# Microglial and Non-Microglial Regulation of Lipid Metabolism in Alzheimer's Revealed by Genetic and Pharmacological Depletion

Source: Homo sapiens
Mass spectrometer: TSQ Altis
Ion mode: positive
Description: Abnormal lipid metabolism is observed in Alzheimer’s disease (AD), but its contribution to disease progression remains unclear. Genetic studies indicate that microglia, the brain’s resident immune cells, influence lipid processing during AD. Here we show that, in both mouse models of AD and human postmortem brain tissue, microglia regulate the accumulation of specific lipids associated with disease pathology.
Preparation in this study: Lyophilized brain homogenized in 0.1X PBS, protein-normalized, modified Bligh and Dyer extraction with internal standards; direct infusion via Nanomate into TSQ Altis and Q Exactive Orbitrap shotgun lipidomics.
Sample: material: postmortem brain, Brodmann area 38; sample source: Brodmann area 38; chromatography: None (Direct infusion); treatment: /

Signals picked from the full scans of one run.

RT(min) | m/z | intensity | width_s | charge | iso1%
6.12 | 964.1 | 2.2e5 | 14 | - | -
6.12 | 989.9 | 1.7e5 | 29 | - | -
6.13 | 957.1 | 2.2e5 | 34 | 1 | 88
6.15 | 608.7 | 2.5e5 | 13 | - | -
6.15 | 853.3 | 2.5e5 | 14 | - | -
6.15 | 880.4 | 2.3e5 | 6 | - | -
6.16 | 672.7 | 2.6e5 | 18 | - | -
6.16 | 983.7 | 2.4e5 | 21 | 1 | 98
6.16 | 939.4 | 2.1e5 | 11 | - | -
6.16 | 923.8 | 2.1e5 | 22 | - | -
6.16 | 917.3 | 2.1e5 | 12 | - | -
6.16 | 995.1 | 2.0e5 | 5 | - | -
6.17 | 869.1 | 2.5e5 | 31 | - | -
6.17 | 968.9 | 2.5e5 | 18 | - | -
6.17 | 912.3 | 2.4e5 | 21 | - | -
6.17 | 956.7 | 2.4e5 | 22 | - | -
6.17 | 901.1 | 2.1e5 | 21 | - | -
6.17 | 909.0 | 2.1e5 | 10 | - | -
6.17 | 980.6 | 2.0e5 | 16 | - | -
6.17 | 886.2 | 2.0e5 | 6 | - | -
6.17 | 950.8 | 1.6e5 | 10 | - | -
6.19 | 621.9 | 2.5e5 | 18 | - | -
6.19 | 602.0 | 2.1e5 | 16 | - | -
6.19 | 951.6 | 1.9e5 | 24 | - | -
6.19 | 938.0 | 1.9e5 | 12 | - | -
6.19 | 936.8 | 1.7e5 | 7 | - | -
6.20 | 892.8 | 2.5e5 | 13 | - | -
6.20 | 983.0 | 2.0e5 | 30 | - | -
6.20 | 991.4 | 2.0e5 | 6 | - | -
6.21 | 727.2 | 2.3e5 | 5 | - | -
6.21 | 881.8 | 2.2e5 | 32 | - | -
6.21 | 882.8 | 2.2e5 | 30 | - | -
6.21 | 903.9 | 2.1e5 | 22 | - | -
6.21 | 883.8 | 2.0e5 | 10 | - | -
6.21 | 935.5 | 2.0e5 | 14 | - | -
6.21 | 918.8 | 1.8e5 | 16 | - | -
6.23 | 862.3 | 2.6e5 | 11 | - | -
6.23 | 964.7 | 2.3e5 | 26 | - | -
6.23 | 994.6 | 2.1e5 | 25 | - | -
6.23 | 911.2 | 2.1e5 | 7 | - | -
6.24 | 927.6 | 2.5e5 | 23 | - | -
6.24 | 971.3 | 2.3e5 | 16 | - | -
6.24 | 916.8 | 1.8e5 | 4 | - | -
6.25 | 886.6 | 2.7e5 | 51 | - | -
6.25 | 643.2 | 2.4e5 | 5 | - | -
6.25 | 870.6 | 2.3e5 | 18 | - | -
6.25 | 943.8 | 2.2e5 | 18 | - | -
6.25 | 978.1 | 2.2e5 | 22 | - | -
6.25 | 907.4 | 2.0e5 | 26 | - | -
6.27 | 602.8 | 2.6e5 | 14 | - | -
6.27 | 978.5 | 2.4e5 | 60 | - | -
6.27 | 726.2 | 2.4e5 | 5 | - | -
6.27 | 970.8 | 2.3e5 | 34 | - | -
6.28 | 880.7 | 2.7e5 | 24 | - | -
6.28 | 891.7 | 2.4e5 | 8 | - | -
6.28 | 893.7 | 2.2e5 | 27 | - | -
6.28 | 964.3 | 1.6e5 | 6 | - | -
6.29 | 688.2 | 2.5e5 | 24 | - | -
6.29 | 952.9 | 2.4e5 | 26 | - | -
6.29 | 910.1 | 2.2e5 | 8 | - | -
6.31 | 966.6 | 2.5e5 | 42 | 1 | 87
6.31 | 926.4 | 2.1e5 | 36 | - | -
6.31 | 940.3 | 2.1e5 | 9 | - | -
6.32 | 627.4 | 2.7e5 | 7 | - | -
6.32 | 935.0 | 2.6e5 | 19 | - | -
6.32 | 941.6 | 2.5e5 | 26 | - | -
6.32 | 928.8 | 2.5e5 | 6 | - | -
6.32 | 648.8 | 2.4e5 | 9 | - | -
6.32 | 988.1 | 2.3e5 | 20 | - | -
6.32 | 924.0 | 1.6e5 | 12 | - | -
6.33 | 659.2 | 2.5e5 | 4 | - | -
6.33 | 978.9 | 2.4e5 | 14 | - | -
6.33 | 888.6 | 2.3e5 | 49 | - | -
6.33 | 908.9 | 2.2e5 | 10 | - | -
6.33 | 894.2 | 2.0e5 | 27 | - | -
6.33 | 982.1 | 1.8e5 | 7 | - | -
6.35 | 861.2 | 2.6e5 | 6 | - | -
6.35 | 641.8 | 2.6e5 | 16 | - | -
6.35 | 922.4 | 2.5e5 | 24 | - | -
6.35 | 837.3 | 2.4e5 | 20 | - | -
6.35 | 975.8 | 2.3e5 | 41 | - | -
6.35 | 965.7 | 2.2e5 | 39 | - | -
6.35 | 882.3 | 2.1e5 | 17 | - | -
6.35 | 937.3 | 2.0e5 | 8 | - | -
6.35 | 957.6 | 2.0e5 | 42 | - | -
6.35 | 936.5 | 1.9e5 | 7 | - | -
6.36 | 600.8 | 2.4e5 | 11 | - | -
6.36 | 870.0 | 2.3e5 | 21 | - | -
6.36 | 881.3 | 2.3e5 | 45 | - | -
6.36 | 917.0 | 2.0e5 | 23 | - | -
6.36 | 951.1 | 1.8e5 | 7 | - | -
6.36 | 977.7 | 1.8e5 | 10 | - | -
6.36 | 934.0 | 1.5e5 | 6 | - | -
6.37 | 874.7 | 2.6e5 | 38 | 1 | 87
6.37 | 891.5 | 2.2e5 | 21 | - | -
6.37 | 922.8 | 2.0e5 | 25 | - | -
6.39 | 974.3 | 2.1e5 | 24 | - | -
6.40 | 912.9 | 2.2e5 | 13 | - | -
6.41 | 878.3 | 2.5e5 | 12 | 1 | 89
6.41 | 997.3 | 2.2e5 | 24 | - | -
